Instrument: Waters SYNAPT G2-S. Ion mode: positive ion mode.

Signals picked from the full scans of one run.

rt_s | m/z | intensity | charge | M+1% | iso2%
486 | 458.470 | 4.2e2 | - | - | -
487 | 166.086 | 8.7e2 | - | - | -
487 | 144.065 | 8.1e2 | - | - | -
487 | 623.121 | 7.9e2 | - | - | -
487 | 162.075 | 6.1e2 | - | - | -
487 | 749.279 | 5.8e2 | - | - | -
487 | 236.148 | 5.7e2 | - | - | -
487 | 242.102 | 5.1e2 | - | - | -
487 | 381.146 | 4.1e2 | - | - | -
488 | 655.273 | 1.7e3 | 1 | 45 | -
488 | 342.117 | 1.2e3 | - | - | -
488 | 320.169 | 1.2e3 | - | - | -
488 | 813.370 | 5.4e2 | - | - | -
488 | 313.112 | 5.1e2 | - | - | -
488 | 298.099 | 3.9e2 | - | - | -
489 | 330.117 | 9.8e2 | - | - | -
489 | 370.134 | 9.4e2 | - | - | -
489 | 475.178 | 4.7e2 | - | - | -
489 | 426.221 | 4.1e2 | - | - | -
490 | 334.336 | 1.2e3 | - | - | -
490 | 457.110 | 7.0e2 | - | - | -
490 | 129.018 | 6.6e2 | - | - | -
490 | 353.070 | 6.3e2 | - | - | -
490 | 113.024 | 5.3e2 | - | - | -
490 | 137.060 | 4.4e2 | - | - | -
490 | 184.060 | 4.1e2 | - | - | -
491 | 136.062 | 1.0e3 | - | - | -
491 | 205.052 | 6.1e2 | - | - | -
491 | 244.165 | 5.3e2 | - | - | -
491 | 222.079 | 4.7e2 | - | - | -
491 | 296.160 | 4.6e2 | - | - | -
491 | 112.076 | 4.3e2 | - | - | -
492 | 178.950 | 1.3e3 | - | - | -
492 | 329.046 | 1.2e3 | - | - | -
492 | 329.144 | 9.6e2 | - | - | -
492 | 232.118 | 9.0e2 | - | - | -
492 | 292.101 | 7.6e2 | - | - | -
492 | 584.261 | 5.2e2 | - | - | -
492 | 227.064 | 5.0e2 | - | - | -
492 | 306.111 | 4.3e2 | - | - | -
493 | 546.218 | 5.2e2 | - | - | -
493 | 210.076 | 4.9e2 | - | - | -
493 | 483.244 | 4.5e2 | - | - | -
493 | 584.267 | 4.3e2 | - | - | -
494 | 159.076 | 1.9e3 | - | - | -
494 | 336.165 | 4.4e2 | - | - | -
495 | 212.055 | 1.5e3 | - | - | -
495 | 338.143 | 1.5e3 | - | - | -
495 | 246.097 | 9.5e2 | - | - | -
495 | 709.248 | 7.5e2 | - | - | -
495 | 120.065 | 3.9e2 | - | - | -
496 | 453.232 | 2.0e3 | 1 | 28 | -
496 | 208.059 | 4.7e2 | - | - | -
496 | 245.148 | 4.7e2 | - | - | -
497 | 279.133 | 7.6e2 | - | - | -
497 | 472.191 | 6.5e2 | - | - | -
497 | 228.085 | 6.0e2 | - | - | -
497 | 262.093 | 5.5e2 | - | - | -
498 | 232.081 | 2.0e3 | 1 | 12 | -
498 | 226.070 | 1.6e3 | - | - | -
498 | 215.138 | 8.2e2 | - | - | -
498 | 280.101 | 6.7e2 | - | - | -
498 | 344.123 | 4.8e2 | - | - | -
498 | 344.146 | 4.6e2 | - | - | -
499 | 214.070 | 1.5e3 | - | - | -
499 | 186.076 | 1.4e3 | - | - | -
499 | 496.126 | 8.7e2 | - | - | -
499 | 218.102 | 8.5e2 | - | - | -
499 | 324.127 | 6.6e2 | - | - | -
499 | 758.220 | 4.8e2 | - | - | -
500 | 122.024 | 1.6e3 | - | - | -
500 | 156.065 | 1.3e3 | - | - | -
500 | 104.071 | 1.2e3 | - | - | -
500 | 384.090 | 6.4e2 | - | - | -
500 | 236.148 | 6.1e2 | - | - | -
500 | 268.137 | 3.9e2 | - | - | -
502 | 254.101 | 2.1e3 | - | - | -
502 | 288.117 | 7.3e2 | - | - | -
502 | 298.098 | 4.5e2 | - | - | -
502 | 459.194 | 4.3e2 | - | - | -
502 | 263.159 | 4.0e2 | - | - | -
502 | 420.159 | 3.9e2 | - | - | -
503 | 514.081 | 9.4e2 | 1 | 24 | -
503 | 150.018 | 8.7e2 | - | - | -
503 | 368.180 | 8.1e2 | - | - | -
503 | 255.100 | 7.2e2 | - | - | -
503 | 275.134 | 5.3e2 | - | - | -
503 | 295.124 | 5.2e2 | - | - | -
503 | 342.165 | 4.4e2 | - | - | -
503 | 382.196 | 4.0e2 | - | - | -
503 | 265.111 | 3.9e2 | - | - | -
503 | 198.088 | 3.9e2 | - | - | -
504 | 168.029 | 1.2e3 | - | - | -
504 | 379.181 | 1.1e3 | - | - | -
504 | 276.107 | 9.6e2 | - | - | -
504 | 243.097 | 8.0e2 | - | - | -
504 | 240.268 | 6.8e2 | - | - | -
504 | 625.289 | 4.5e2 | - | - | -
504 | 396.210 | 3.9e2 | - | - | -
505 | 278.123 | 2.1e3 | - | - | -
505 | 138.055 | 1.0e3 | - | - | -
505 | 295.119 | 9.8e2 | - | - | -
505 | 228.097 | 9.6e2 | - | - | -
505 | 130.086 | 9.0e2 | - | - | -
505 | 187.144 | 6.8e2 | - | - | -
505 | 505.171 | 6.5e2 | - | - | -
505 | 237.159 | 6.5e2 | - | - | -
505 | 617.136 | 6.0e2 | - | - | -
505 | 254.150 | 5.8e2 | - | - | -
505 | 184.108 | 5.7e2 | - | - | -
505 | 291.154 | 5.7e2 | - | - | -
505 | 482.197 | 5.1e2 | - | - | -
505 | 515.141 | 5.0e2 | - | - | -
505 | 247.091 | 4.8e2 | - | - | -
505 | 256.081 | 4.5e2 | - | - | -
505 | 284.084 | 4.3e2 | - | - | -
505 | 200.055 | 4.2e2 | - | - | -
505 | 310.137 | 4.0e2 | - | - | -
506 | 343.122 | 2.2e3 | - | - | -
506 | 127.039 | 1.3e3 | - | - | -
506 | 347.153 | 1.2e3 | - | - | -
506 | 217.082 | 1.2e3 | - | - | -
506 | 172.108 | 1.2e3 | - | - | -
506 | 354.138 | 1.0e3 | 1 | 38 | -
506 | 348.069 | 8.0e2 | - | - | -
506 | 116.071 | 7.8e2 | - | - | -
506 | 204.153 | 7.4e2 | - | - | -
506 | 527.196 | 5.8e2 | - | - | -
506 | 235.091 | 5.5e2 | - | - | -
506 | 289.090 | 5.3e2 | - | - | -
506 | 320.133 | 5.2e2 | - | - | -
506 | 244.092 | 4.9e2 | - | - | -
506 | 342.138 | 4.6e2 | - | - | -
506 | 322.147 | 4.4e2 | - | - | -
506 | 290.099 | 4.3e2 | - | - | -
506 | 505.190 | 4.2e2 | - | - | -
506 | 610.279 | 3.9e2 | - | - | -
507 | 260.087 | 9.6e2 | - | - | -
507 | 114.066 | 9.0e2 | - | - | -
507 | 262.102 | 8.7e2 | - | - | -
507 | 504.190 | 7.2e2 | - | - | -
507 | 146.045 | 5.3e2 | - | - | -
507 | 202.106 | 5.2e2 | - | - | -
507 | 260.077 | 4.9e2 | - | - | -
507 | 225.086 | 4.8e2 | - | - | -
507 | 173.055 | 4.3e2 | - | - | -
508 | 271.102 | 1.4e3 | - | - | -
508 | 231.097 | 8.4e2 | - | - | -
508 | 677.185 | 7.6e2 | - | - | -
508 | 278.085 | 7.5e2 | - | - | -
508 | 321.081 | 7.1e2 | - | - | -
508 | 184.096 | 6.8e2 | - | - | -
508 | 402.137 | 4.8e2 | - | - | -
508 | 256.089 | 4.5e2 | - | - | -
508 | 213.048 | 4.5e2 | - | - | -
508 | 242.076 | 4.2e2 | - | - | -
509 | 374.127 | 1.3e3 | - | - | -
509 | 344.127 | 4.9e2 | - | - | -
509 | 141.018 | 4.1e2 | - | - | -
510 | 284.079 | 5.2e2 | - | - | -
510 | 480.134 | 4.8e2 | - | - | -
511 | 192.050 | 1.7e3 | - | - | -
511 | 637.194 | 9.0e2 | 1 | 22 | -
511 | 139.002 | 5.7e2 | - | - | -
512 | 680.007 | 6.7e2 | - | - | -
512 | 175.024 | 5.1e2 | - | - | -
512 | 264.109 | 4.7e2 | - | - | -
513 | 228.071 | 4.8e2 | - | - | -
513 | 709.493 | 4.2e2 | - | - | -
513 | 813.007 | 4.1e2 | - | - | -
514 | 230.995 | 1.2e3 | - | - | -
514 | 787.586 | 1.1e3 | 1 | 53 | -
514 | 615.096 | 1.0e3 | 1 | 27 | -
514 | 730.088 | 9.6e2 | 1 | 50 | -
514 | 575.973 | 9.3e2 | - | - | -
514 | 845.084 | 8.7e2 | 1 | 55 | -
514 | 479.005 | 8.1e2 | - | - | -
514 | 690.965 | 7.0e2 | - | - | -
514 | 365.011 | 6.1e2 | - | - | -
514 | 728.920 | 5.1e2 | - | - | -
514 | 650.996 | 4.5e2 | - | - | -
514 | 593.500 | 4.4e2 | 1 | 45 | -
514 | 712.950 | 3.9e2 | - | - | -
515 | 487.163 | 1.5e3 | - | - | -
515 | 672.592 | 9.6e2 | 1 | 47 | -
515 | 460.982 | 7.9e2 | - | - | -
515 | 752.185 | 7.6e2 | - | - | -
515 | 523.204 | 5.9e2 | - | - | -
515 | 250.016 | 5.3e2 | - | - | -
515 | 708.494 | 4.9e2 | - | - | -
515 | 823.487 | 4.6e2 | - | - | -
515 | 557.600 | 4.5e2 | 1 | 31 | -
515 | 788.087 | 4.4e2 | 2 | 128 | -
515 | 690.971 | 4.3e2 | - | - | -
515 | 824.485 | 4.3e2 | 1 | 32 | -
515 | 765.989 | 4.2e2 | - | - | -
515 | 711.982 | 4.0e2 | - | - | -
516 | 480.005 | 8.6e2 | - | - | -
516 | 505.176 | 5.6e2 | - | - | -
516 | 345.988 | 4.6e2 | - | - | -
516 | 766.990 | 3.9e2 | 2 | 144 | -
519 | 271.103 | 1.9e3 | 1 | 15 | -
519 | 254.076 | 7.9e2 | - | - | -
519 | 253.093 | 5.1e2 | - | - | -
520 | 173.021 | 6.7e2 | - | - | -
522 | 241.030 | 1.6e3 | - | - | -
522 | 334.142 | 6.8e2 | - | - | -
524 | 363.167 | 9.3e2 | - | - | -
525 | 335.073 | 1.4e3 | - | - | -
526 | 331.145 | 4.2e2 | - | - | -
527 | 273.145 | 4.9e2 | - | - | -
527 | 243.058 | 4.5e2 | - | - | -
528 | 130.050 | 1.6e3 | - | - | -
528 | 203.066 | 1.2e3 | - | - | -
528 | 175.071 | 4.1e2 | - | - | -
528 | 106.050 | 4.0e2 | - | - | -
529 | 221.076 | 1.1e3 | - | - | -
529 | 158.092 | 6.6e2 | - | - | -
530 | 116.071 | 2.0e3 | - | - | -
530 | 225.087 | 4.3e2 | - | - | -
531 | 158.129 | 1.9e3 | 1 | 9 | -
531 | 172.108 | 9.3e2 | - | - | -
531 | 260.086 | 8.2e2 | - | - | -
531 | 259.141 | 6.4e2 | - | - | -
531 | 545.112 | 6.1e2 | - | - | -
531 | 133.097 | 3.9e2 | - | - | -
532 | 364.062 | 1.2e3 | 1 | 17 | -
532 | 120.011 | 5.2e2 | - | - | -
532 | 114.066 | 5.1e2 | - | - | -
532 | 248.087 | 4.8e2 | - | - | -
532 | 230.078 | 4.3e2 | - | - | -
534 | 533.218 | 8.8e2 | - | - | -
534 | 277.139 | 7.1e2 | - | - | -
534 | 245.130 | 4.7e2 | - | - | -
534 | 408.051 | 4.3e2 | - | - | -
535 | 332.145 | 1.8e3 | - | - | -
535 | 204.086 | 9.0e2 | - | - | -
535 | 436.084 | 8.4e2 | - | - | -
535 | 511.114 | 7.8e2 | - | - | -
535 | 328.125 | 6.1e2 | - | - | -
536 | 337.170 | 5.9e2 | - | - | -
536 | 142.050 | 5.3e2 | - | - | -
536 | 443.165 | 4.6e2 | - | - | -
537 | 347.155 | 2.3e3 | - | - | -
537 | 426.138 | 2.2e3 | - | - | -
537 | 112.051 | 1.6e3 | - | - | -
537 | 259.129 | 9.7e2 | - | - | -
537 | 194.102 | 3.9e2 | - | - | -
538 | 255.133 | 1.9e3 | 1 | 15 | -
538 | 262.103 | 1.7e3 | - | - | -
538 | 264.107 | 5.5e2 | - | - | -
538 | 299.124 | 5.2e2 | - | - | -
538 | 242.077 | 4.8e2 | - | - | -
538 | 459.195 | 4.5e2 | - | - | -
538 | 276.117 | 4.4e2 | - | - | -
538 | 216.086 | 4.1e2 | - | - | -
539 | 239.139 | 2.2e3 | 1 | 19 | -
539 | 134.028 | 6.2e2 | - | - | -
539 | 541.173 | 4.0e2 | - | - | -
540 | 319.124 | 9.6e2 | - | - | -
540 | 273.119 | 5.6e2 | - | - | -
540 | 321.076 | 5.4e2 | - | - | -
540 | 147.076 | 4.3e2 | - | - | -
540 | 211.070 | 3.9e2 | - | - | -
541 | 489.113 | 6.5e2 | - | - | -
541 | 247.105 | 5.1e2 | - | - | -
542 | 180.102 | 1.2e3 | - | - | -
542 | 270.064 | 9.5e2 | - | - | -
542 | 292.113 | 5.4e2 | - | - | -
542 | 253.154 | 4.9e2 | - | - | -
542 | 749.285 | 4.7e2 | - | - | -
542 | 673.273 | 4.5e2 | - | - | -
542 | 450.127 | 4.0e2 | - | - | -
542 | 133.062 | 4.0e2 | - | - | -
543 | 837.298 | 1.9e3 | - | - | -
543 | 138.055 | 8.1e2 | - | - | -
543 | 458.129 | 5.5e2 | - | - | -
543 | 246.005 | 5.5e2 | - | - | -
543 | 285.051 | 4.0e2 | - | - | -
544 | 298.096 | 1.5e3 | - | - | -
544 | 268.165 | 1.5e3 | - | - | -
544 | 248.112 | 9.2e2 | - | - | -
544 | 279.155 | 7.6e2 | - | - | -
544 | 177.040 | 4.8e2 | - | - | -
545 | 358.111 | 1.7e3 | 1 | 26 | -
545 | 236.149 | 8.7e2 | - | - | -
545 | 279.153 | 7.3e2 | - | - | -
545 | 136.062 | 6.2e2 | - | - | -
545 | 128.071 | 5.3e2 | - | - | -
545 | 290.150 | 4.2e2 | - | - | -
546 | 142.050 | 8.9e2 | - | - | -
546 | 137.046 | 6.5e2 | - | - | -
546 | 303.064 | 5.8e2 | - | - | -
546 | 310.136 | 5.2e2 | - | - | -
546 | 749.276 | 4.6e2 | 1 | 45 | -
546 | 540.162 | 4.6e2 | - | - | -
546 | 160.060 | 4.6e2 | - | - | -
547 | 124.039 | 4.2e2 | - | - | -
549 | 152.056 | 2.1e3 | - | - | -
549 | 223.074 | 1.6e3 | 1 | 11 | -
549 | 134.027 | 1.3e3 | - | - | -
549 | 279.092 | 4.2e2 | - | - | -
550 | 672.192 | 6.1e2 | - | - | -
550 | 189.087 | 4.5e2 | - | - | -
550 | 454.153 | 4.0e2 | - | - | -
551 | 290.086 | 1.5e3 | 1 | 14 | -
551 | 308.096 | 1.1e3 | - | - | -
551 | 688.166 | 7.7e2 | - | - | -
551 | 140.017 | 7.1e2 | - | - | -
551 | 304.160 | 6.2e2 | - | - | -
551 | 672.200 | 5.3e2 | - | - | -
551 | 758.219 | 5.1e2 | - | - | -
551 | 112.022 | 4.1e2 | - | - | -
551 | 672.184 | 4.0e2 | - | - | -
551 | 232.027 | 4.0e2 | - | - | -
552 | 271.038 | 1.8e3 | 1 | 17 | -
552 | 214.016 | 1.7e3 | - | - | -
552 | 261.053 | 7.5e2 | - | - | -
553 | 819.283 | 1.2e3 | 1 | 37 | -
553 | 249.144 | 1.0e3 | - | - | -
554 | 348.139 | 1.5e3 | - | - | -
554 | 128.034 | 1.1e3 | - | - | -
554 | 146.045 | 9.6e2 | - | - | -
554 | 249.082 | 8.3e2 | - | - | -
554 | 100.039 | 5.6e2 | - | - | -
554 | 483.119 | 5.5e2 | - | - | -
554 | 194.101 | 5.2e2 | - | - | -
554 | 213.124 | 4.2e2 | - | - | -
555 | 270.009 | 8.3e2 | - | - | -
555 | 273.144 | 6.2e2 | - | - | -
555 | 275.160 | 5.9e2 | - | - | -
555 | 684.254 | 5.0e2 | - | - | -
555 | 319.065 | 4.3e2 | - | - | -
555 | 371.055 | 4.3e2 | - | - | -
556 | 341.047 | 1.4e3 | - | - | -
556 | 314.035 | 7.5e2 | - | - | -
556 | 495.096 | 7.1e2 | - | - | -
556 | 275.158 | 6.5e2 | - | - | -
556 | 305.142 | 6.2e2 | - | - | -
556 | 202.017 | 5.6e2 | - | - | -
556 | 221.011 | 4.8e2 | - | - | -
557 | 278.086 | 5.1e2 | - | - | -
557 | 528.121 | 4.9e2 | - | - | -
557 | 200.037 | 4.6e2 | - | - | -
557 | 833.241 | 4.3e2 | - | - | -
558 | 398.067 | 8.3e2 | - | - | -
558 | 759.216 | 5.0e2 | - | - | -
558 | 262.126 | 3.9e2 | - | - | -
559 | 250.037 | 1.5e3 | - | - | -
559 | 296.097 | 1.0e3 | 1 | 17 | -
559 | 472.165 | 9.2e2 | 1 | 17 | -
559 | 204.032 | 8.2e2 | - | - | -
559 | 454.154 | 7.8e2 | - | - | -
559 | 264.052 | 6.6e2 | - | - | -
561 | 206.044 | 7.0e2 | - | - | -
561 | 227.110 | 6.9e2 | - | - | -
561 | 758.220 | 5.6e2 | - | - | -
561 | 234.099 | 3.9e2 | - | - | -
562 | 442.189 | 7.3e2 | 1 | 34 | -
562 | 313.138 | 7.0e2 | - | - | -
562 | 124.087 | 5.8e2 | - | - | -
562 | 283.139 | 5.6e2 | - | - | -
562 | 381.147 | 4.0e2 | - | - | -
563 | 189.134 | 7.0e2 | - | - | -
563 | 292.158 | 6.6e2 | - | - | -
563 | 251.159 | 5.3e2 | - | - | -
564 | 210.112 | 1.2e3 | - | - | -
564 | 238.038 | 1.1e3 | - | - | -
564 | 349.134 | 8.7e2 | - | - | -
564 | 335.155 | 8.6e2 | 1 | 17 | -
564 | 223.144 | 5.6e2 | - | - | -
564 | 424.181 | 4.6e2 | - | - | -
564 | 514.532 | 4.2e2 | - | - | -
565 | 341.046 | 1.7e3 | - | - | -
565 | 256.117 | 5.6e2 | - | - | -
566 | 205.154 | 1.5e3 | - | - | -
566 | 156.065 | 1.1e3 | - | - | -
566 | 147.113 | 8.3e2 | - | - | -
566 | 170.081 | 7.5e2 | - | - | -
566 | 245.112 | 7.3e2 | - | - | -
566 | 310.138 | 5.9e2 | - | - | -
566 | 244.129 | 4.9e2 | - | - | -
566 | 300.095 | 4.7e2 | - | - | -
566 | 198.076 | 4.3e2 | - | - | -
566 | 284.121 | 4.0e2 | - | - | -
567 | 491.084 | 1.5e3 | - | - | -
567 | 394.071 | 1.5e3 | - | - | -
567 | 126.055 | 1.5e3 | - | - | -
567 | 534.098 | 1.3e3 | 1 | 28 | 25
567 | 507.060 | 1.3e3 | 1 | 22 | -
567 | 199.107 | 1.1e3 | - | - | -
567 | 298.051 | 7.2e2 | - | - | -
567 | 241.082 | 5.1e2 | - | - | -
567 | 170.092 | 3.9e2 | - | - | -
568 | 277.149 | 6.8e2 | 1 | 16 | -
568 | 197.141 | 4.1e2 | - | - | -
569 | 205.118 | 1.3e3 | - | - | -
569 | 289.151 | 8.9e2 | - | - | -
569 | 283.129 | 7.9e2 | - | - | -
569 | 197.138 | 5.8e2 | - | - | -
